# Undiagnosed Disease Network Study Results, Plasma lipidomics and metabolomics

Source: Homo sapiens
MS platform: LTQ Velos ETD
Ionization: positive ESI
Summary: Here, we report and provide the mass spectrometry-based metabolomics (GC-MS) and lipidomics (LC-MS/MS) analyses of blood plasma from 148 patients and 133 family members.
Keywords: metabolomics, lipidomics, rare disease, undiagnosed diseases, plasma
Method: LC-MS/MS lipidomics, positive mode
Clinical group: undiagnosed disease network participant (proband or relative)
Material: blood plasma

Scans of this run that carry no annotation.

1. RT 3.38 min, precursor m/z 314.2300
85.072[21]
88.119[3]
112.114[8]
144.165[4]
153.179[4]
182.095[5]
194.251[3]
229.083[41]
240.267[6]
254.131[5]
255.122[100]
256.078[8]
258.212[3]
271.201[4]
279.221[5]
285.192[3]
296.227[30]
297.182[18]

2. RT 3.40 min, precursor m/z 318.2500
85.064[19]
86.074[6]
155.136[5]
156.147[6]
257.231[24]
258.223[100]
259.302[16]

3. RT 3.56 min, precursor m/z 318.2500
144.102[1]
145.105[1]
155.143[1]
156.146[2]
257.175[3]
258.178[13]
259.180[15]
318.254[100]

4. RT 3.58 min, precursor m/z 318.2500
85.083[20]
86.052[7]
87.047[4]
121.042[3]
146.138[4]
156.161[7]
169.104[2]
192.797[5]
194.879[4]
225.157[3]
236.099[3]
257.191[8]
258.139[63]
259.126[100]
276.113[2]
299.339[2]
300.188[18]
301.203[22]

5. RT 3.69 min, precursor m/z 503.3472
91.988[16]
235.937[18]
264.265[27]
269.147[19]
283.190[38]
289.178[100]
321.260[15]
413.907[24]
447.035[21]

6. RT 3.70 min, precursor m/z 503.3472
264.261[44]
265.218[10]
279.230[17]
281.122[10]
283.120[100]
289.202[51]
337.246[30]
416.256[12]
441.423[13]
443.329[21]
445.263[9]
457.363[24]
459.404[23]
460.219[11]
467.379[14]
475.389[9]
485.321[75]
486.392[26]

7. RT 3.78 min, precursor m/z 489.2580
315.321[7]
347.306[4]
361.322[3]
373.342[4]
375.150[5]
402.155[3]
407.264[3]
429.244[9]
431.279[8]
435.357[4]
443.343[10]
445.379[7]
447.200[3]
453.375[20]
457.396[4]
470.419[10]
471.310[100]
472.368[9]

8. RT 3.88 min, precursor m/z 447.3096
255.211[20]
256.214[46]
273.221[41]
274.225[100]
402.310[3]
412.294[7]
430.303[4]

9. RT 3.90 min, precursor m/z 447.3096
157.099[2]
255.176[8]
256.156[16]
273.167[47]
274.168[100]
288.149[3]
401.338[2]
402.256[23]
412.272[11]
429.272[3]
430.268[24]

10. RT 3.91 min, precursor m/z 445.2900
253.195[23]
271.205[100]
399.289[3]
409.274[3]
427.285[5]
445.294[20]

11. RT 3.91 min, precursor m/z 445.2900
253.145[10]
271.148[100]
285.243[3]
399.253[18]
409.224[9]
427.249[29]

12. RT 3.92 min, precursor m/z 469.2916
179.049[25]
302.300[2]
407.327[10]
408.257[3]
423.311[7]
433.302[6]
441.488[2]
450.350[6]
451.268[100]
452.361[19]

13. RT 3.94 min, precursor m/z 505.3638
115.077[3]
171.080[3]
245.151[30]
248.893[4]
267.174[42]
281.194[5]
283.188[100]
289.176[37]
299.199[10]
317.208[4]
319.226[6]
320.753[3]
331.227[6]
332.761[4]
337.236[22]
339.250[10]
353.194[3]
487.336[11]

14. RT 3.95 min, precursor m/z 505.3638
245.066[6]
267.105[9]
281.145[12]
283.145[100]
289.139[22]
299.170[7]
317.192[3]
319.235[4]
331.260[8]
337.194[12]
339.188[6]
423.347[4]
445.263[3]
455.253[3]
459.329[5]
469.343[8]
487.328[44]
488.362[9]

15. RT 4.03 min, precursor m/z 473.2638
299.256[6]
327.301[7]
333.383[7]
341.226[6]
357.188[12]
359.247[9]
365.451[7]
377.313[11]
391.170[13]
413.304[12]
415.187[10]
417.170[21]
419.367[8]
427.369[9]
429.411[7]
437.309[100]
454.237[6]
455.346[93]

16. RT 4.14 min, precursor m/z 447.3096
255.211[19]
256.214[43]
273.221[43]
274.225[100]
336.041[2]
392.104[24]
402.310[3]
412.293[7]
430.304[4]

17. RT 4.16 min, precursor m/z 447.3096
255.222[7]
256.210[15]
273.227[41]
274.224[100]
288.209[4]
391.139[2]
392.125[29]
402.319[24]
412.299[13]
430.327[30]

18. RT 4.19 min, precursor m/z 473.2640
181.104[5]
233.232[7]
239.158[5]
301.182[6]
313.272[5]
357.439[13]
361.176[15]
367.431[7]
381.284[8]
413.279[21]
415.133[31]
417.236[10]
435.264[15]
436.449[8]
437.292[64]
455.347[100]
456.218[13]
461.058[16]

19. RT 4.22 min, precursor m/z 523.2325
347.378[6]
349.176[7]
351.356[5]
371.116[6]
385.217[8]
405.031[6]
406.944[7]
436.115[6]
449.155[6]
462.935[31]
463.669[11]
465.196[100]
479.478[9]
486.810[13]
488.664[9]
504.396[52]
505.290[62]
514.305[7]

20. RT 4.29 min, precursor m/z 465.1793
331.135[5]
377.036[3]
387.122[61]
408.282[4]
409.052[88]
429.243[3]
433.095[100]
447.317[11]

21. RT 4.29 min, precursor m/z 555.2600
164.921[53]
197.057[84]
199.961[25]
206.243[24]
245.094[37]
264.270[39]
265.071[22]
301.155[45]
361.226[28]
401.208[89]
419.219[100]
495.133[34]
496.106[25]
497.210[94]
499.030[32]
537.352[27]
537.569[50]
550.964[25]

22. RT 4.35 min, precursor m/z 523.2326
221.160[4]
266.279[3]
335.203[3]
347.254[9]
348.418[9]
355.319[4]
381.163[2]
385.395[3]
404.917[3]
405.719[4]
425.239[4]
426.067[4]
463.270[8]
465.100[100]
479.341[3]
504.498[24]
505.153[6]
506.439[3]

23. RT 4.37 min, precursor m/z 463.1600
275.008[16]
351.039[20]
407.102[100]
463.165[35]

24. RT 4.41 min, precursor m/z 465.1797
331.088[5]
376.996[3]
387.137[63]
408.121[6]
409.073[79]
429.302[2]
433.100[100]
447.302[9]

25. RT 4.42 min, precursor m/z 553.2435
311.230[3]
409.275[3]
410.320[2]
465.241[98]
466.203[88]
493.030[3]
495.191[100]
517.307[3]
534.437[3]
535.429[13]

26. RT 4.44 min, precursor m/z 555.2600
457.146[3]
467.297[5]
468.261[4]
473.220[3]
495.232[2]
496.176[9]
497.168[100]
536.398[3]
537.451[14]

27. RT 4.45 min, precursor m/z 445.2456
123.125[7]
139.912[6]
142.874[6]
253.196[14]
254.979[6]
271.205[100]
331.113[6]
385.308[8]
399.318[8]
409.309[15]
425.982[7]
427.319[19]

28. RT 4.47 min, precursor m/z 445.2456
253.305[4]
261.177[5]
265.251[4]
271.316[87]
299.267[5]
315.258[9]
325.201[4]
327.357[4]
329.304[4]
331.368[5]
363.067[7]
385.339[16]
391.451[11]
399.288[25]
401.291[4]
409.413[35]
427.352[100]
429.282[10]

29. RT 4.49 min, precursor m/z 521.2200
264.216[18]
265.169[5]
279.250[7]
281.304[4]
299.165[2]
347.245[23]
407.326[2]
409.114[5]
439.225[3]
461.184[7]
463.115[5]
467.498[3]
485.374[5]
489.514[3]
490.576[3]
502.480[100]
503.409[72]
504.389[7]

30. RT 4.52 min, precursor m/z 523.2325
311.775[3]
355.386[4]
381.021[2]
405.133[2]
447.214[3]
450.236[4]
451.047[3]
463.208[7]
465.181[100]
477.307[3]
479.066[8]
488.234[3]
504.592[13]
505.584[11]

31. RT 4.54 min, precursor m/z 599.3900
159.060[6]
166.134[5]
184.146[56]
202.088[5]
216.106[77]
242.148[3]
298.198[99]
302.208[36]
367.200[3]
385.255[30]
416.250[6]
459.275[10]
467.371[41]
499.324[100]
517.206[3]
581.455[5]

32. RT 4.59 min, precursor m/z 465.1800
331.191[5]
377.113[3]
387.184[65]
405.381[2]
408.220[4]
409.135[79]
429.376[5]
433.149[100]
447.343[21]

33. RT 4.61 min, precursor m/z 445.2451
233.098[11]
247.056[7]
253.214[5]
271.274[56]
297.231[6]
303.346[7]
326.949[6]
333.168[7]
341.112[6]
343.207[8]
362.776[6]
368.310[6]
385.246[17]
398.247[8]
399.328[17]
409.381[66]
427.323[100]
428.349[5]

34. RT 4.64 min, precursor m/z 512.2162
183.930[11]
327.285[2]
427.139[7]
430.217[3]
436.133[2]
449.403[2]
452.266[5]
453.085[2]
454.406[7]
466.881[3]
468.406[3]
476.475[4]
493.343[20]
494.332[44]
495.245[100]
503.400[3]

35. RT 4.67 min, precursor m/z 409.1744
307.189[5]
327.035[15]
331.152[12]
338.203[12]
345.223[9]
348.368[15]
349.384[14]
351.201[6]
356.087[6]
362.366[4]
365.325[12]
367.343[8]
373.316[8]
374.439[12]
377.115[6]
390.233[30]
391.347[100]
392.202[9]

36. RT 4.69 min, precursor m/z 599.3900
166.212[5]
184.169[44]
216.209[17]
298.217[100]
302.238[8]
385.286[25]
459.362[3]
467.331[8]
499.374[33]
501.381[3]
509.448[2]
517.312[3]
539.176[8]
541.352[6]
567.369[2]
581.391[11]
582.489[3]

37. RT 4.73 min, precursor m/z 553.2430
311.212[3]
329.207[3]
403.379[2]
421.382[3]
433.193[3]
465.463[2]
466.174[6]
471.578[2]
493.294[5]
494.301[3]
495.177[100]
499.500[3]
507.317[3]
515.386[2]
517.459[8]
534.360[7]
535.407[31]
536.179[3]

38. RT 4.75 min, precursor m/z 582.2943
131.943[2]
195.041[7]
283.110[4]
291.725[2]
313.121[11]
318.890[2]
320.260[2]
369.182[29]
372.108[2]
439.128[57]
495.190[100]
523.968[3]
544.745[3]
563.368[18]
564.367[7]
571.850[2]

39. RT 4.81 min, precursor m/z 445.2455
220.845[6]
223.267[8]
231.204[5]
249.193[4]
259.169[5]
269.166[5]
271.269[24]
273.281[3]
299.276[5]
363.128[5]
363.876[4]
369.423[3]
391.453[6]
399.448[29]
401.287[15]
426.388[4]
427.381[100]
428.962[25]

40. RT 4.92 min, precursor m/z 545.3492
323.189[10]
375.075[10]
377.265[23]
423.503[18]
437.479[10]
451.375[8]
460.860[11]
473.242[9]
485.216[37]
486.338[11]
487.335[20]
491.554[8]
501.479[17]
509.437[14]
513.394[20]
526.447[8]
527.399[100]
528.403[15]

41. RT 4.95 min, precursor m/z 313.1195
83.059[43]
123.131[2]
174.993[19]
183.187[3]
227.168[5]
239.236[5]
257.091[100]
267.198[3]
295.279[21]
296.176[3]

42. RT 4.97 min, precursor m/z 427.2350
111.007[4]
129.059[5]
215.171[4]
253.278[5]
269.143[27]
287.208[7]
297.123[6]
307.256[5]
311.253[7]
340.272[5]
344.909[26]
352.884[4]
367.314[14]
369.080[7]
383.148[13]
390.304[5]
391.284[21]
409.265[100]

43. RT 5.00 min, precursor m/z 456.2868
128.953[20]
239.270[16]
270.253[13]
302.204[12]
313.119[76]
371.162[100]
437.341[23]
438.344[69]

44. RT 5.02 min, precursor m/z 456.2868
299.813[7]
342.403[7]
369.334[23]
371.181[24]
372.200[7]
396.256[17]
397.086[10]
398.422[15]
400.227[8]
410.338[9]
411.409[7]
412.253[8]
413.423[7]
420.325[7]
421.153[8]
437.447[19]
438.380[100]
439.411[39]

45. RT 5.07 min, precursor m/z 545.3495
375.258[7]
377.205[10]
403.282[8]
447.260[9]
463.067[7]
473.300[6]
485.170[26]
487.113[20]
489.162[11]
500.602[6]
501.436[24]
503.125[6]
505.389[7]
509.395[15]
513.322[13]
526.524[8]
527.456[100]
528.369[11]

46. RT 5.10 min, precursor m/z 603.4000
99.996[33]
133.085[86]
134.089[42]
165.060[38]
171.104[32]
177.111[41]
183.948[33]
196.827[34]
287.235[43]
288.216[36]
290.255[31]
418.246[36]
473.213[39]
486.734[47]
547.116[100]
562.236[37]
565.449[33]
600.869[40]

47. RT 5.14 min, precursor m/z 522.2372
207.193[6]
279.173[35]
280.220[15]
297.202[6]
311.296[6]
329.244[15]
330.368[6]
347.255[100]
348.264[52]
449.118[27]
458.490[5]
467.501[8]
468.453[8]
485.364[15]
486.381[18]
503.407[56]
504.406[38]
505.313[7]

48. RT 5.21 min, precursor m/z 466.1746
184.000[3]
429.403[2]
430.326[4]
447.335[15]
448.520[45]
449.148[100]

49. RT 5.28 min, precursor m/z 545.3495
363.335[7]
375.193[8]
376.368[7]
377.245[8]
415.346[13]
439.515[6]
455.481[10]
469.333[7]
485.332[27]
487.288[40]
491.376[13]
501.384[18]
509.390[13]
526.709[20]
527.500[100]
528.294[22]
532.350[11]
536.686[9]

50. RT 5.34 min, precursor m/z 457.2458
156.120[4]
233.126[6]
250.977[4]
343.273[5]
359.300[5]
372.194[4]
397.039[5]
398.248[3]
399.234[10]
410.328[4]
411.297[6]
413.243[9]
420.457[3]
421.283[6]
438.389[13]
439.296[100]
440.273[4]
457.253[16]

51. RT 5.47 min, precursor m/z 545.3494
184.235[8]
339.311[6]
397.293[7]
414.398[4]
415.310[5]
425.366[4]
430.422[4]
457.395[4]
485.310[4]
487.266[14]
489.194[6]
491.200[7]
499.184[9]
501.349[8]
502.117[5]
509.470[11]
513.443[10]
527.267[100]

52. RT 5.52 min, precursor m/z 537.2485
131.120[5]
149.045[7]
210.824[5]
266.921[5]
300.063[7]
369.182[100]
386.750[5]
416.037[9]
447.170[15]
455.246[9]
467.221[6]
479.138[9]
479.246[6]
493.362[5]
501.394[14]
519.340[20]

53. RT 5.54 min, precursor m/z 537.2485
239.239[2]
363.430[3]
369.272[3]
379.406[3]
403.406[3]
407.322[5]
409.389[3]
455.299[6]
477.222[6]
478.578[10]
479.225[100]
483.560[3]
493.527[3]
501.401[20]
504.174[4]
518.431[11]
519.423[98]
520.203[12]

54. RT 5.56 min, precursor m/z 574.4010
104.107[11]
143.925[4]
164.921[7]
184.073[37]
199.083[4]
246.244[4]
330.879[4]
349.829[4]
375.172[100]
431.234[67]
442.384[4]
444.458[4]
455.182[7]
487.299[20]
522.497[4]
552.645[5]

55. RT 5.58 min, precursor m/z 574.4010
431.320[30]
455.265[7]
471.297[6]
485.204[5]
487.286[100]
489.389[6]
493.026[13]
512.489[5]
514.371[11]
515.505[6]
516.377[9]
530.511[4]
538.428[9]
541.444[5]
542.403[9]
555.563[11]
556.477[54]
557.411[30]

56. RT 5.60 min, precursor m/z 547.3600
305.298[5]
323.151[7]
405.287[6]
433.278[5]
463.246[5]
465.194[7]
486.289[6]
487.338[16]
488.285[10]
489.271[15]
493.498[6]
501.478[5]
504.143[13]
511.504[16]
515.307[16]
528.520[26]
529.403[100]
530.467[23]

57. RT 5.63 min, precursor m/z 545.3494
184.182[6]
283.230[7]
387.204[7]
395.426[5]
415.158[5]
428.156[7]
447.351[5]
457.345[5]
460.378[12]
473.429[8]
485.324[9]
501.390[8]
509.492[9]
516.748[6]
526.502[12]
527.352[100]
528.017[16]
536.701[9]

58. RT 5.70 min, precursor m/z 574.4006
99.104[4]
139.112[4]
172.025[4]
184.073[5]
220.118[4]
277.007[4]
281.819[4]
319.110[6]
319.222[7]
375.172[100]
377.191[6]
385.366[4]
395.205[6]
431.234[67]
455.186[6]
487.297[17]
541.380[6]
556.786[4]

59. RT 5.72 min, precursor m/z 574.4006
428.758[5]
431.231[30]
463.322[4]
475.234[4]
487.258[100]
493.254[10]
511.346[4]
514.393[9]
515.280[4]
516.236[8]
517.329[6]
530.240[5]
538.418[8]
539.297[4]
541.396[5]
555.460[19]
556.368[45]
557.313[28]

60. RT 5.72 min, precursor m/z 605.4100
118.123[41]
128.953[47]
147.079[31]
156.998[23]
164.921[89]
294.778[27]
397.270[100]
403.755[28]
435.149[31]
448.041[29]
516.202[27]
523.270[82]
534.119[24]
547.328[51]
587.349[38]
